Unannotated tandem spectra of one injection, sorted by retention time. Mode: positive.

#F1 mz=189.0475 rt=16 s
m/z	rel. int.
83.0101	429
84.0817	117
85.0249	113
100.0356	71
100.0764	196
101.0199	1000
102.0206	93
103.0188	120
111.0149	171
119.0306	669
120.0326	77
129.0150	342
137.0414	352
147.0255	271

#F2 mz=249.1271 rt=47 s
m/z	rel. int.
72.0813	108
84.0829	82
86.0996	92
104.0519	62
110.0723	109
116.0729	84
120.0812	64
123.0839	71
136.0635	91
137.0459	1000
141.1036	68
167.0913	87
175.1190	163
176.1094	73

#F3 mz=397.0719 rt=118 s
m/z	rel. int.
136.0756	84
141.1026	107
174.0227	1000
175.0270	120
186.1231	166
192.0337	905
193.0388	110
210.0451	705
211.0518	104
218.0118	408
228.0556	312
236.0224	389
254.0352	445
327.1001	103

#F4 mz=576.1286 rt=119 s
m/z	rel. int.
174.0237	542
192.0331	571
210.0443	444
218.0131	801
219.0162	195
236.0232	1000
254.0343	997
272.0442	236
327.1036	355
345.1125	249
397.0705	916
398.0737	211
415.0833	778
416.0858	215

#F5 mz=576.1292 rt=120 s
m/z	rel. int.
174.0231	277
192.0345	533
210.0436	365
218.0135	740
228.0547	219
236.0238	997
254.0343	1000
272.0440	249
327.1027	364
345.1123	228
397.0701	818
398.0768	266
415.0829	826
416.0824	203

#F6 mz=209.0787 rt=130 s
m/z	rel. int.
106.0679	28
116.0499	141
117.0536	32
123.0806	23
134.0599	174
135.0645	45
144.0455	324
145.0464	30
148.0410	29
162.0553	1000
163.0585	137

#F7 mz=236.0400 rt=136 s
m/z	rel. int.
116.0507	134
120.0817	98
134.0582	102
135.0914	123
144.0452	123
146.0583	89
162.0555	1000
174.0570	75
188.0729	284
202.0158	148
208.0587	94
216.0674	140
218.0136	76
220.0323	69

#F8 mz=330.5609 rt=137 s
m/z	rel. int.
84.0826	76
144.0451	77
162.0549	1000
163.0579	91
174.0226	61
202.0180	149
208.0603	171
220.0268	90
236.0240	65
238.0373	94
246.0080	209
264.0178	297
268.1882	86
282.0279	329

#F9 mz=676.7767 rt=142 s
m/z	rel. int.
99.0449	80
101.0609	155
127.0397	182
138.0546	123
141.0554	118
159.0651	308
230.0444	65
462.2101	144
466.2345	81
469.0349	99
621.2960	111
665.2873	1000
666.2913	328
667.2950	66

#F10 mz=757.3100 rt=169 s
m/z	rel. int.
126.0553	314
138.0553	342
160.0975	161
168.0655	188
181.0609	936
186.0769	230
199.0727	153
200.0557	537
204.0870	491
259.0929	856
303.1192	1000
304.1216	158
403.1726	372
445.1807	276

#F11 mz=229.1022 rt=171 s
m/z	rel. int.
84.0803	60
110.0713	90
115.0538	43
136.0853	63
142.0682	53
146.0601	123
166.0621	42
168.0701	53
183.0919	1000
184.0055	47
184.0975	105
202.0190	64
220.0304	53
229.0989	85

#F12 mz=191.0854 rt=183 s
m/z	rel. int.
91.0553	28
105.0703	25
107.0490	28
117.0573	28
118.0646	56
128.0500	1000
129.0510	137
132.0444	56
146.0605	768
147.0655	64

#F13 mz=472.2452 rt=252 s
m/z	rel. int.
110.0729	55
156.0767	96
180.1021	1000
181.1057	143
211.0657	65
229.0757	80
247.0866	77
303.1715	148
347.1617	191
348.1638	62
351.1846	126
369.1951	93
433.1571	57
451.1660	79

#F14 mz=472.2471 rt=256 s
m/z	rel. int.
86.0981	55
124.0758	53
168.0668	89
180.1032	1000
181.1061	91
211.0661	63
303.1711	155
333.1767	113
347.1620	245
348.1631	51
351.1868	219
369.1994	113
433.1588	78
451.1661	60

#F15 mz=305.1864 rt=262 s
m/z	rel. int.
121.0882	96
122.0607	71
123.0785	63
134.0984	84
136.0761	126
138.0912	77
162.0905	88
179.1310	100
180.1026	1000
181.1045	125
192.1366	59
245.1656	59
262.2174	169
290.2120	785

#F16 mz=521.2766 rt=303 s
m/z	rel. int.
148.0036	30
169.1362	24
197.1282	45
200.1431	21
215.1170	24
227.1565	20
328.2033	46
447.2945	627
448.2964	120
449.3010	22
486.2633	31
519.3146	1000

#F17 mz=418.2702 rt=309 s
m/z	rel. int.
109.1015	42
112.1126	293
130.0659	192
131.0687	27
146.0976	291
166.0870	262
173.1335	31
180.1021	81
230.1221	30
235.1254	26
259.1810	254
260.1851	39
295.1455	1000
296.1476	151

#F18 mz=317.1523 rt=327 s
m/z	rel. int.
123.1175	82
124.0769	129
133.1020	71
138.0919	126
145.1031	73
147.1174	78
180.1019	1000
181.1057	127
204.0341	238
206.0499	231
222.0448	164
224.0592	156
240.0556	248
242.0735	74

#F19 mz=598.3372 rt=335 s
m/z	rel. int.
123.0424	63
162.0557	1000
163.0583	98
180.1027	73
190.0497	391
191.0539	43
208.0603	563
209.0657	57
237.1091	51
330.2664	49
337.2517	47
355.2598	149
356.2736	51
413.2662	54

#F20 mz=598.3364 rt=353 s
m/z	rel. int.
146.0611	37
159.1170	20
162.0551	1000
163.0583	109
190.0500	496
191.0535	67
208.0606	756
209.0636	93
245.1520	43
337.2441	27
355.2628	446
356.2666	122

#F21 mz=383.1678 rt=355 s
m/z	rel. int.
121.0622	104
123.0795	85
133.0996	121
137.0592	98
147.1162	135
159.1151	104
171.0625	246
173.0765	83
173.1288	97
183.0617	83
237.1141	98
254.2030	107
255.2077	104
381.2606	1000

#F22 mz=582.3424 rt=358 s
m/z	rel. int.
128.0501	41
146.0601	1000
147.0630	102
162.0552	201
174.0549	559
175.0576	68
190.0502	100
192.0653	672
193.0699	81
208.0607	119
337.2495	31
355.2664	70
357.2777	31
541.4741	31

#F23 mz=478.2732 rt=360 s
m/z	rel. int.
91.0560	62
109.1025	58
123.0422	62
124.1127	177
149.0978	125
151.0764	61
158.0967	557
172.1177	104
189.1293	61
206.1001	89
271.1809	1000
272.1850	184
283.2008	81
299.1749	118

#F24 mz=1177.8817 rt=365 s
m/z	rel. int.
339.2686	69
357.2789	1000
358.2820	283
359.2850	35
375.2891	188
376.2925	50
393.2998	21
767.5793	27
785.5901	133
786.5933	72

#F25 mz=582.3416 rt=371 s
m/z	rel. int.
128.0490	44
146.0604	1000
147.0627	101
174.0549	681
175.0584	79
192.0655	884
193.0691	115
213.1642	24
227.1412	23
245.1546	46
247.1684	23
337.2528	34
355.2625	666
356.2668	210

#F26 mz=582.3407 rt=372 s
m/z	rel. int.
128.0495	33
146.0602	1000
147.0637	119
159.1169	27
174.0550	623
175.0579	78
192.0656	761
193.0690	104
199.1472	24
245.1543	57
319.2408	25
337.2510	31
355.2626	651
356.2654	192

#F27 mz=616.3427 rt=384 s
m/z	rel. int.
123.0426	432
140.0704	212
179.0699	178
181.0851	265
207.0049	339
243.0267	298
286.0665	1000
313.2735	206
331.9551	223
455.9943	416
475.9926	292
477.9864	563
540.0061	920
558.0110	448

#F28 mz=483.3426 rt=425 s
m/z	rel. int.
109.1014	45
121.1010	63
123.0429	116
123.0804	45
135.1157	38
173.1309	36
187.1479	65
223.0929	40
237.1098	48
247.1673	47
267.1194	40
341.3023	68
481.3231	49
483.3435	1000

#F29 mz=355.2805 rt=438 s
m/z	rel. int.
95.0858	73
107.0866	93
109.1021	84
113.0610	95
121.1016	167
123.0422	134
123.1145	59
135.1176	91
147.1161	80
193.0820	123
209.0773	120
251.0842	61
353.1912	67
355.2812	1000

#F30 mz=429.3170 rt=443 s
m/z	rel. int.
85.0294	105
123.0420	57
123.0800	45
123.1166	37
137.0970	97
149.1318	38
163.0732	47
165.0899	1000
166.0935	109
179.1067	59
183.0649	37
205.1218	82
311.2928	135
429.3160	457

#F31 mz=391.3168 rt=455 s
m/z	rel. int.
97.0657	57
99.0426	64
123.0428	1000
124.0476	104
135.0790	73
137.0577	145
149.0574	348
163.0756	247
233.1510	57
331.2625	80
333.2770	146
335.1832	74
389.2245	107
391.3167	268

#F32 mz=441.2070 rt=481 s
m/z	rel. int.
123.0403	324
137.0957	117
165.0902	1000
179.1018	131
181.0830	145
193.0831	136
197.0762	197
209.0771	193
223.0922	186
237.1081	172
251.1243	114
253.1009	100
283.1135	104
439.2262	101

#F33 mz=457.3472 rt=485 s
m/z	rel. int.
123.0410	102
123.0796	36
123.1171	27
137.0570	40
165.0525	31
165.0889	28
181.0819	46
193.0819	29
197.0802	33
209.0762	35
223.0969	26
255.1162	44
269.1326	25
457.3459	1000

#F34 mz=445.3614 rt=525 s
m/z	rel. int.
95.0857	41
123.0406	111
123.0813	50
165.0899	57
181.0818	57
183.0621	37
197.0793	35
237.1059	35
255.1160	98
442.4361	79
443.2224	31
443.3431	112
443.4414	54
445.3605	1000

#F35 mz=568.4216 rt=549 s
m/z	rel. int.
119.0846	495
133.0995	589
145.0997	1000
147.1152	410
157.0997	527
159.1150	519
171.1154	526
173.1310	510
175.1463	396
185.1310	389
197.1302	503
209.1304	395
338.2570	455
568.4210	378

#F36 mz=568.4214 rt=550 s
m/z	rel. int.
119.0847	699
133.1002	611
145.0999	1000
147.1156	431
157.0997	625
159.1153	603
171.1154	546
173.1308	496
175.1468	404
183.1151	376
185.1305	485
197.1305	502
209.1303	451
211.1463	396

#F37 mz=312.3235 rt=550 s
m/z	rel. int.
97.0631	61
100.0761	48
102.0904	105
110.0689	52
111.0772	51
123.0441	89
123.0801	119
135.0794	46
175.1098	47
181.0819	219
183.0617	124
195.0981	48
237.1091	58
312.3241	1000

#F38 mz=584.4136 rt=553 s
m/z	rel. int.
119.0840	753
121.0996	599
133.0996	574
145.0996	1000
157.0994	803
159.1149	982
165.0891	604
171.1159	668
173.1316	651
197.1295	624
209.1294	560
221.1515	891
491.3443	622
504.3534	662

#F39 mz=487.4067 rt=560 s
m/z	rel. int.
109.1018	26
123.0408	91
123.0779	32
137.0560	36
138.0613	26
181.0817	56
193.0817	32
197.0769	49
209.0776	37
223.0952	30
255.1190	37
326.2814	36
485.3877	123
487.4071	1000

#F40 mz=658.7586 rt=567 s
m/z	rel. int.
123.0403	172
137.0565	110
181.0804	74
193.0827	89
195.0955	90
197.0740	130
209.0759	112
211.0910	91
237.1090	95
255.1153	74
329.1530	147
369.1810	88
385.1807	74
658.7591	1000

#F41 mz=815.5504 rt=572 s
m/z	rel. int.
89.0599	17
99.0807	14
117.0901	23
123.0412	31
175.1317	21
197.0777	16
237.1103	15
295.1504	14
447.2924	16
505.3318	16
563.3732	14
621.4114	19
737.4956	17
815.5524	1000

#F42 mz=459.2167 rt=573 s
m/z	rel. int.
121.0615	160
123.0418	1000
123.0791	177
137.0562	455
139.0730	223
165.0531	145
177.0869	222
181.0819	333
183.0619	315
197.0773	527
209.0767	176
255.1188	419
269.1329	344
457.3285	206

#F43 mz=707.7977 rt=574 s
m/z	rel. int.
117.0909	52
123.0423	99
137.0582	68
181.0830	76
195.0968	54
197.0771	55
209.0768	65
237.1116	54
253.1040	53
255.1190	76
329.1536	95
403.1960	48
582.4490	61
707.7962	1000

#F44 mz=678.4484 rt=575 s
m/z	rel. int.
123.0404	71
181.0824	52
197.0769	41
308.2914	54
326.3023	98
327.3070	35
329.1559	35
520.5034	60
538.5142	1000
539.5177	340
540.5207	61
675.4261	35
675.4935	37
678.4441	840

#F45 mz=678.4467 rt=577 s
m/z	rel. int.
123.0409	85
181.0826	63
197.0780	47
209.0747	36
237.1062	39
255.1156	45
313.1594	40
326.3036	89
329.1540	46
520.5015	57
538.5144	1000
539.5167	307
540.5235	62
678.4443	951

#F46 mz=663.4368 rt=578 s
m/z	rel. int.
117.0911	35
123.0409	74
137.0564	58
179.0627	30
181.0812	37
183.0606	45
197.0773	61
209.0750	50
255.1182	50
329.1553	33
341.1538	34
660.5137	31
661.5234	39
663.4336	1000

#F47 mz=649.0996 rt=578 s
m/z	rel. int.
117.0909	53
123.0401	83
123.0797	70
137.0570	64
181.0810	87
193.0823	51
197.0788	65
237.1057	60
255.1183	59
295.1474	48
329.1536	83
341.1552	50
647.4606	57
649.0938	1000

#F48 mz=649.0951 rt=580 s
m/z	rel. int.
123.0406	112
137.0565	41
181.0818	63
193.0818	33
195.0979	40
197.0764	49
209.0765	27
237.1075	32
255.1198	28
329.1552	57
341.1532	30
646.5333	28
647.4448	37
649.0933	1000

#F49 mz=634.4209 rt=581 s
m/z	rel. int.
123.0410	87
181.0828	83
195.0960	51
197.0765	43
209.0777	46
211.0920	33
255.1182	70
329.1535	94
631.3997	43
631.5074	41
631.6526	73
632.1535	38
632.4091	35
634.4178	1000

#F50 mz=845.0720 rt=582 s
m/z	rel. int.
89.0592	11
117.0905	12
123.0414	21
133.0856	13
181.0809	12
389.2459	15
447.2853	12
505.3285	24
563.3729	11
621.4117	12
679.4492	17
737.4962	19
843.5614	31
845.0715	1000

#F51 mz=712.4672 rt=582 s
m/z	rel. int.
117.0902	38
123.0406	64
133.0838	28
137.0564	66
193.0813	40
195.0968	55
197.0759	45
209.0764	36
223.0912	48
237.1063	38
253.1026	32
329.1558	41
341.1512	31
712.4657	1000

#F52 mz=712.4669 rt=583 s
m/z	rel. int.
117.0896	26
123.0402	63
137.0564	31
179.0650	25
181.0829	39
193.0813	37
197.0766	58
209.0750	36
237.1059	27
255.1196	28
271.1155	28
329.1531	33
351.1739	27
712.4656	1000

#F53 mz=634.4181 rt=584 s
m/z	rel. int.
123.0411	185
137.0562	84
181.0831	98
195.0968	84
197.0773	95
211.0957	70
237.1074	68
255.1187	80
271.1137	66
313.1558	63
329.1544	157
631.4506	67
631.5154	110
634.4175	1000

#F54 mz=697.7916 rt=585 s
m/z	rel. int.
115.0726	30
117.0894	44
123.0400	78
137.0565	40
181.0810	27
195.0985	29
197.0753	33
209.0766	27
211.0916	31
237.1062	36
255.1170	27
329.1533	27
695.3433	27
697.7886	1000

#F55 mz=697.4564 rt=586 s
m/z	rel. int.
117.0900	35
123.0405	74
137.0572	33
181.0809	47
193.0809	34
197.0762	35
237.1075	31
252.2668	33
255.1201	41
264.2656	368
265.2705	55
282.2786	38
520.5035	52
697.4544	1000

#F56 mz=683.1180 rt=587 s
m/z	rel. int.
117.0902	28
123.0411	64
137.0562	32
181.0793	25
197.0757	35
209.0761	34
223.0923	26
237.1057	43
255.1170	30
329.1528	28
538.5148	69
539.5128	60
681.3218	25
683.1129	1000

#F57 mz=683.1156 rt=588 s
m/z	rel. int.
123.0408	44
137.0570	41
181.0818	36
193.0818	24
195.0963	29
197.0771	36
209.0778	28
211.0921	30
255.1174	34
329.1532	31
538.5112	39
539.5130	33
679.4488	24
683.1140	1000

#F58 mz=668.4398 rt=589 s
m/z	rel. int.
123.0390	44
137.0554	51
179.0642	21
179.1031	21
181.0819	34
193.0808	22
195.0967	28
197.0759	30
237.1080	30
329.1534	26
389.2469	22
666.4341	36
666.6856	44
668.4378	1000

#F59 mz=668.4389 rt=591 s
m/z	rel. int.
123.0398	73
137.0558	42
181.0807	51
193.0805	45
195.0957	40
197.0765	53
209.0759	36
221.1132	38
223.0926	28
237.1072	43
255.1155	39
311.1418	29
666.4324	30
668.4371	1000

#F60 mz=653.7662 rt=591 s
m/z	rel. int.
117.0903	31
123.0398	58
137.0550	26
181.0803	41
195.0980	32
197.0765	44
209.0760	33
223.0927	34
237.1055	39
323.1422	37
329.1515	54
351.1720	31
651.3168	27
653.7622	1000

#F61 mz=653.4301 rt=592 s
m/z	rel. int.
123.0395	78
181.0829	49
193.0798	40
195.0974	48
197.0764	57
209.0756	45
221.1114	32
237.1056	42
251.1230	35
255.1159	33
329.1558	48
389.2492	33
563.3694	33
653.4269	1000

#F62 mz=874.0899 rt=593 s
m/z	rel. int.
117.0899	22
123.0396	21
175.1310	13
197.0739	15
389.2473	15
447.2868	19
505.3239	16
563.3701	20
621.4078	17
679.4498	25
737.4886	17
824.1949	18
872.5812	27
874.0878	1000

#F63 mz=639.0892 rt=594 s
m/z	rel. int.
123.0402	90
123.0801	31
181.0817	43
193.0800	31
195.0968	38
197.0760	56
209.0754	34
211.0931	35
237.1079	33
255.1181	39
267.1145	31
329.1507	39
447.2829	30
639.0859	1000

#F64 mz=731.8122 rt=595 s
m/z	rel. int.
99.0781	20
123.0397	46
137.0567	23
175.1284	22
181.0807	38
195.0962	20
197.0749	40
209.0750	31
237.1051	22
255.1151	32
329.1498	30
385.1774	23
729.5640	30
731.8092	1000

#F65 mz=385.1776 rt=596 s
m/z	rel. int.
121.0603	472
123.0405	1000
123.0785	201
137.0561	291
138.0623	188
163.0732	196
179.1017	258
181.0801	435
183.0609	615
193.0789	279
195.0967	211
197.0753	280
209.0740	212
255.1161	969

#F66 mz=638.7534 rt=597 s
m/z	rel. int.
106.0477	101
123.0394	144
137.0547	95
145.0582	221
181.0802	102
209.0744	102
237.2173	531
255.1172	89
266.2431	233
294.2379	290
312.2481	110
381.2706	152
399.2784	103
638.7505	1000

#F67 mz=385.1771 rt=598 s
m/z	rel. int.
121.0598	268
123.0399	760
125.0204	176
137.0549	224
179.0639	182
179.1003	175
181.0820	352
183.0592	406
195.0978	204
197.0765	248
237.1053	239
251.1200	242
255.1171	1000
383.2007	185

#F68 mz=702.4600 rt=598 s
m/z	rel. int.
117.0887	32
123.0398	58
137.0546	34
181.0802	33
195.0973	36
197.0772	30
223.0905	27
284.2917	33
329.1525	41
522.5156	96
523.5183	40
540.5249	36
699.5542	28
702.4572	1000

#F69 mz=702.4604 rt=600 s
m/z	rel. int.
123.0395	61
137.0556	27
181.0804	28
195.0955	25
197.0752	44
209.0748	28
237.1063	29
255.1167	49
329.1501	32
522.5177	89
523.5190	27
540.5307	25
699.5331	28
702.4569	1000

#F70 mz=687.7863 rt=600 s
m/z	rel. int.
117.0880	26
123.0399	48
137.0566	44
181.0802	26
195.0946	35
197.0750	40
209.0754	27
237.1045	26
255.1165	31
329.1504	43
385.1771	27
447.2823	25
685.5582	50
687.7827	1000

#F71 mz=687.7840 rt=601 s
m/z	rel. int.
123.0392	34
137.0560	23
181.0808	25
193.0812	26
197.0757	28
209.0745	28
255.1182	28
329.1503	42
367.1668	27
385.1755	24
685.4219	37
685.5266	42
685.5645	36
687.7822	1000

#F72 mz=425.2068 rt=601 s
m/z	rel. int.
121.0609	195
123.0397	289
137.0551	166
165.0880	1000
177.0864	289
179.0647	182
181.0807	390
191.1041	174
205.1192	245
223.0895	170
235.1283	194
237.1062	417
295.1466	202
423.1905	193

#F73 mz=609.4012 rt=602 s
m/z	rel. int.
123.0390	91
137.0553	49
181.0802	40
193.0799	25
195.0952	23
197.0753	45
237.1064	38
255.1152	26
329.1549	30
351.2141	25
447.2885	31
505.3240	25
607.2871	25
609.4001	1000

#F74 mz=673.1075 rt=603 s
m/z	rel. int.
123.0396	36
137.0549	35
181.0808	37
195.0950	26
197.0754	42
209.0730	22
237.1051	21
255.1132	38
329.1515	31
369.1846	24
671.3661	21
671.4249	24
671.5470	39
673.1055	1000

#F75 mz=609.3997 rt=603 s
m/z	rel. int.
123.0400	90
137.0555	26
181.0818	40
193.0807	30
195.0970	38
197.0771	38
207.0963	27
211.0898	38
221.1112	29
237.1066	30
255.1158	33
329.1496	39
447.2848	40
609.3997	1000

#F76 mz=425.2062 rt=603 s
m/z	rel. int.
123.0406	465
123.1146	245
137.0937	200
165.0892	1000
177.0875	295
181.0815	377
191.1042	205
193.0808	217
209.0754	307
219.1327	213
223.0898	339
237.1058	401
251.1175	220
295.1462	217

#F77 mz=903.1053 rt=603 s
m/z	rel. int.
197.0747	14
389.2446	21
447.2841	20
505.3249	21
563.3660	20
621.4061	16
679.4475	19
737.4865	15
795.5295	16
843.8727	13
844.2106	14
900.5970	12
901.6002	20
903.1071	1000

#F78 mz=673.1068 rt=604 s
m/z	rel. int.
123.0390	65
137.0564	38
181.0817	51
193.0817	27
195.0955	37
197.0758	41
255.1163	36
295.1447	25
329.1518	62
369.1804	29
385.1736	24
671.3675	144
671.5475	48
673.1066	1000

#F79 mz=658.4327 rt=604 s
m/z	rel. int.
123.0397	57
137.0547	30
181.0797	33
195.0963	28
197.0745	32
223.0899	29
237.1078	34
255.1159	39
313.1568	35
329.1505	49
655.4285	30
655.5413	42
655.6752	35
658.4303	1000

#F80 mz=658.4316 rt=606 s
m/z	rel. int.
123.0383	49
137.0547	25
183.0580	25
193.0809	26
195.0951	25
197.0743	34
209.0731	25
255.1160	28
308.2528	45
329.1519	45
341.1511	35
655.5459	40
655.6761	24
658.4294	1000

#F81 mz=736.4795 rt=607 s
m/z	rel. int.
99.0791	16
117.0895	29
123.0396	44
133.0829	16
137.0540	15
181.0788	23
183.0586	15
197.0751	27
209.0761	25
211.0875	17
255.1169	22
329.1542	21
403.1874	19
736.4772	1000

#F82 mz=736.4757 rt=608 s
m/z	rel. int.
123.0399	30
133.0826	21
137.0549	22
177.1127	16
181.0797	20
195.0951	20
197.0740	33
209.0721	16
211.0909	16
329.1493	18
396.2312	15
447.2801	16
563.3651	14
736.4756	1000

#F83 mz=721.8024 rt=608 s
m/z	rel. int.
115.0733	18
117.0886	22
123.0393	39
137.0564	22
181.0784	24
193.0782	24
197.0731	32
255.1136	19
329.1493	25
403.1831	17
447.2836	19
679.4448	20
719.4491	26
721.8005	1000

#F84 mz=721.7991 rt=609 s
m/z	rel. int.
123.0384	28
133.0821	16
137.0544	16
181.0789	25
197.0717	27
209.0731	18
211.0880	17
255.1145	27
329.1493	23
389.2369	18
447.2807	17
461.2782	15
505.3195	18
721.7984	1000

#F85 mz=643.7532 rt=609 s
m/z	rel. int.
123.0392	63
137.0535	44
181.0781	49
183.0582	27
193.0769	27
197.0750	59
209.0736	30
237.1038	30
255.1144	47
267.1145	27
329.1508	41
341.1463	26
389.2405	24
643.7513	1000

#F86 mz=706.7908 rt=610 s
m/z	rel. int.
117.0884	25
123.0383	44
181.0800	23
195.0935	24
197.0730	36
211.0907	21
233.1688	21
237.1047	20
255.1138	28
329.1465	22
703.2068	31
703.4486	40
703.7060	27
706.7885	1000

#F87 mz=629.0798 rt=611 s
m/z	rel. int.
123.0388	50
137.0543	27
181.0786	39
193.0794	26
195.0951	35
197.0749	34
209.0739	30
237.1039	24
255.1151	30
329.1456	59
389.2411	32
447.2810	28
627.5192	75
629.0771	1000

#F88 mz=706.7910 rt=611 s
m/z	rel. int.
117.0878	25
123.0388	39
175.1284	24
181.0803	19
197.0753	42
237.1053	20
255.1155	26
329.1532	32
438.2756	19
679.4405	19
703.2074	20
703.4496	29
703.7018	19
706.7902	1000

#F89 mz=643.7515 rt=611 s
m/z	rel. int.
121.0606	33
123.0393	84
137.0538	45
181.0785	64
193.0799	34
195.0948	43
197.0750	44
211.0892	36
223.0886	34
237.1057	40
255.1156	54
329.1473	68
341.1507	36
643.7518	1000

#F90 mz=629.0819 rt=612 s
m/z	rel. int.
123.0402	52
137.0548	25
181.0809	30
197.0752	22
209.0750	26
255.1157	30
311.1413	23
329.1514	29
389.2448	35
447.2814	29
505.3257	23
621.4067	22
627.5175	62
629.0812	1000

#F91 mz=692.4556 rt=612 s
m/z	rel. int.
123.0401	34
137.0548	16
175.1295	20
181.0799	26
193.0825	20
195.0966	17
197.0755	34
209.0748	20
255.1141	25
295.1486	18
329.1499	41
387.1900	17
505.3267	18
692.4536	1000

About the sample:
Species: Mus musculus
MS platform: maXis
Preparation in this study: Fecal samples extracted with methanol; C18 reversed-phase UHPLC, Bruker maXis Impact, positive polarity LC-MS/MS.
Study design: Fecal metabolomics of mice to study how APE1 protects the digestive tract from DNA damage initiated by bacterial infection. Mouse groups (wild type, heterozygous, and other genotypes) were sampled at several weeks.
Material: feces
Extract: methanol
Method: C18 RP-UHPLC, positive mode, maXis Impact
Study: SEED Mouse Fecal
